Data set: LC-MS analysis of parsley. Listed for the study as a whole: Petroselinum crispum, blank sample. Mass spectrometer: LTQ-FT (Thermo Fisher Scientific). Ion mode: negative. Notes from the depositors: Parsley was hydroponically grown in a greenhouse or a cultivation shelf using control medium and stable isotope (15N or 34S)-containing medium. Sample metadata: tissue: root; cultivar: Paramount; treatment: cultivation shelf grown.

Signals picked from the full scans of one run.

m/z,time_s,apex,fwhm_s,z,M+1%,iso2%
373.099,822,1.4e4,8,-,-,-
515.066,822,1.3e4,10,-,-,-
223.046,824,5.7e4,12,-,-,-
635.145,824,4.6e4,8,-,-,-
205.035,824,2.4e4,14,-,-,-
205.036,824,1.9e4,16,-,-,-
533.136,824,1.7e4,18,-,-,-
578.140,826,4.1e4,10,-,-,-
209.065,826,3.7e4,14,-,-,-
391.146,826,3.5e4,8,-,-,-
592.210,826,2.4e4,6,-,-,-
401.130,826,1.7e4,10,-,-,-
267.072,826,1.4e4,8,-,-,-
589.173,826,1.3e4,18,-,-,-
477.146,828,4.8e4,6,-,-,-
727.214,828,2.4e4,6,-,-,-
464.141,828,1.4e4,14,-,-,-
771.241,830,5.9e4,8,-,-,-
985.289,830,5.8e4,6,-,-,-
601.130,830,4.5e4,8,-,-,-
343.088,830,4.2e4,6,-,-,-
621.188,830,3.5e4,14,-,-,-
815.267,830,3.0e4,6,-,-,-
535.189,830,2.7e4,14,-,-,-
563.183,830,1.6e4,16,-,-,-
695.188,832,6.4e4,8,-,-,-
519.215,832,6.3e4,16,-,-,-
867.273,832,6.1e4,8,-,-,-
735.230,832,5.6e4,6,-,-,-
931.278,832,5.6e4,6,-,-,-
562.076,832,5.5e4,14,-,-,-
747.096,832,5.3e4,14,-,-,-
690.915,832,4.3e4,8,-,-,-
739.214,832,3.7e4,8,-,-,-
552.731,832,3.3e4,8,-,-,-
1381.785,832,2.6e4,26,-,-,-
502.484,832,2.5e4,14,-,-,-
966.131,832,2.3e4,14,-,-,-
943.277,832,2.2e4,6,-,-,-
1109.005,832,2.1e4,18,-,-,-
368.491,832,2.1e4,8,-,-,-
480.174,832,2.1e4,10,-,-,-
1129.419,832,2.0e4,14,-,-,-
749.430,832,1.9e4,10,-,-,-
1110.367,832,1.7e4,10,-,-,-
516.730,832,1.7e4,14,-,-,-
451.072,832,1.6e4,10,-,-,-
460.613,832,1.5e4,26,-,-,-
957.138,832,1.5e4,12,-,-,-
770.229,832,1.4e4,10,-,-,-
519.965,832,1.4e4,16,-,-,-
670.718,832,1.4e4,12,-,-,-
517.597,832,1.3e4,16,-,-,-
963.546,832,1.3e4,20,-,-,-
276.370,832,1.3e4,16,-,-,-
561.131,834,6.9e4,10,1,21,-
306.077,834,6.5e4,10,-,-,-
309.046,834,6.0e4,8,-,-,-
796.123,834,5.9e4,10,-,-,-
455.104,834,4.3e4,10,-,-,-
1122.376,834,3.6e4,12,-,-,-
440.098,834,3.5e4,8,-,-,-
614.167,834,3.3e4,14,-,-,-
427.109,834,3.0e4,10,-,-,-
529.152,834,2.9e4,8,-,-,-
552.750,834,2.6e4,14,-,-,-
583.162,834,2.6e4,6,-,-,-
476.111,834,2.4e4,8,-,-,-
603.141,834,2.3e4,8,-,-,-
557.184,834,2.2e4,12,-,-,-
751.777,834,2.2e4,12,-,-,-
191.019,834,2.0e4,10,-,-,-
789.639,834,1.9e4,14,-,-,-
608.136,834,1.8e4,8,-,-,-
502.503,834,1.7e4,16,-,-,-
345.472,834,1.7e4,16,-,-,-
520.090,834,1.6e4,14,-,-,-
368.503,834,1.5e4,16,-,-,-
243.062,834,1.5e4,8,-,-,-
399.078,834,1.4e4,10,-,-,-
721.204,836,6.6e4,8,-,-,-
1003.300,836,6.5e4,8,-,-,-
679.230,836,5.9e4,6,-,-,-
575.147,836,4.7e4,11,-,-,-
989.321,836,3.6e4,12,-,-,-
429.125,836,3.5e4,8,-,-,-
857.278,836,3.1e4,10,-,-,-
651.199,836,2.9e4,11,-,-,-
705.209,836,2.9e4,11,-,-,-
649.183,836,2.7e4,8,-,-,-
614.157,836,2.0e4,18,-,-,-
1381.820,836,1.9e4,26,-,-,-
341.072,836,1.2e4,13,-,-,-
825.216,836,1.2e4,8,-,-,-
805.202,838,5.3e4,7,1,26,-
593.193,838,4.8e4,11,1,21,-
481.087,838,4.7e4,11,-,-,-
683.155,838,2.9e4,9,-,-,-
581.159,838,2.9e4,11,-,-,-
591.178,838,2.2e4,9,-,-,-
275.022,838,2.0e4,15,-,-,-
690.927,838,1.6e4,17,-,-,-
789.625,838,1.3e4,20,-,-,-
555.097,840,3.9e4,11,1,20,-
703.205,840,2.2e4,9,-,-,-
897.213,840,1.6e4,11,1,41,-
319.078,842,6.8e4,13,1,12,-
661.194,842,2.9e4,13,-,-,-
549.167,844,2.2e4,17,-,-,-
647.107,844,1.6e4,17,1,19,-
304.992,846,3.3e4,17,-,-,-
203.019,846,2.0e4,8,-,-,-
587.146,850,6.8e4,17,1,23,5
465.100,853,2.3e4,20,1,21,-
677.070,853,2.2e4,24,-,-,-
337.041,855,4.1e4,15,-,-,-
395.047,855,1.6e4,15,-,-,-
374.997,857,4.2e4,18,1,12,8
707.189,857,3.4e4,18,1,34,-
649.030,857,2.6e4,11,1,24,-
459.958,857,2.1e4,11,1,38,-
415.146,857,1.6e4,32,1,16,-
787.118,859,6.6e4,13,1,25,5
887.251,859,4.5e4,15,1,32,12
573.167,859,4.3e4,13,1,18,-
717.113,859,2.2e4,18,-,-,-
1129.237,859,1.9e4,13,-,-,-
445.120,862,5.8e4,21,1,15,-
503.162,862,3.7e4,21,1,23,-
487.131,862,2.1e4,15,1,17,-
783.087,864,5.0e4,10,1,22,-
440.971,864,4.4e4,10,1,15,-
154.998,864,1.8e4,6,-,-,-
455.927,864,1.5e4,8,-,-,-
473.151,864,1.3e4,19,-,-,-
370.966,868,2.1e4,16,-,-,-
636.935,868,1.5e4,10,-,-,-
154.998,870,4.5e4,10,-,-,-
703.157,870,4.5e4,25,1,27,6
333.010,870,2.6e4,21,-,-,-
651.891,870,2.5e4,14,-,-,-
583.115,870,2.3e4,21,1,34,-
451.895,870,1.6e4,10,-,-,-
1017.008,870,1.3e4,12,-,-,-
579.060,870,1.3e4,19,-,-,-
652.899,872,3.3e4,12,1,16,-
677.025,872,2.7e4,12,-,-,-
674.892,872,1.9e4,12,1,30,-
883.220,872,1.5e4,21,1,37,-
515.125,874,2.3e4,21,1,28,-
452.903,874,1.8e4,16,-,-,-
921.177,874,1.5e4,21,1,40,-
614.154,874,1.4e4,30,-,-,-
1121.173,874,1.3e4,16,-,-,-
154.998,878,4.0e4,17,-,-,-
628.967,878,2.8e4,10,1,17,-
643.922,880,1.7e4,17,-,-,-
781.191,880,1.4e4,56,-,-,-
771.086,882,5.2e4,18,1,35,-
620.998,884,4.7e4,18,-,-,-
658.953,884,1.3e4,20,-,-,-
635.954,887,2.6e4,26,1,39,-
614.142,887,1.3e4,20,-,-,-
690.908,887,1.2e4,31,-,-,-
439.076,891,4.2e4,76,-,-,-
405.028,894,1.7e4,31,-,-,-
423.000,894,1.3e4,48,-,-,-
288.987,896,2.6e4,33,-,-,-
253.093,898,2.7e4,20,1,15,-
599.031,898,1.9e4,38,1,24,-
695.188,902,4.0e4,52,-,-,-
407.005,902,3.4e4,45,1,16,-
779.080,902,1.3e4,52,-,-,-
613.029,904,6.7e4,45,1,22,-
384.050,904,2.4e4,29,1,26,-
435.958,907,4.8e4,50,1,24,-
877.209,907,1.6e4,50,1,46,-
628.993,909,5.6e4,45,1,19,17
253.093,909,4.1e4,7,-,-,-
778.073,909,2.7e4,52,-,-,-
597.043,909,1.7e4,43,1,24,-
764.121,913,1.9e4,57,-,-,-
665.941,913,1.4e4,45,1,54,-
405.028,916,1.9e4,21,1,17,-
763.118,920,6.7e4,57,-,-,-
650.985,920,4.6e4,52,-,-,-
253.093,922,7.0e4,27,1,10,-
191.020,930,6.7e4,14,-,-,-
253.093,932,6.0e4,27,-,-,-
362.997,944,2.3e4,64,1,12,9
341.109,944,1.5e4,57,-,-,-
304.991,969,1.6e4,32,-,-,-
304.991,984,2.0e4,36,-,-,-
257.078,1022,2.9e4,10,-,-,-
295.034,1048,1.5e4,34,1,12,7
637.150,1052,1.4e4,49,-,-,-
468.172,1127,2.3e4,122,-,-,-
549.167,1173,4.1e4,21,1,18,4
473.151,1178,1.4e4,85,1,19,5
339.130,1194,3.4e4,74,1,14,3
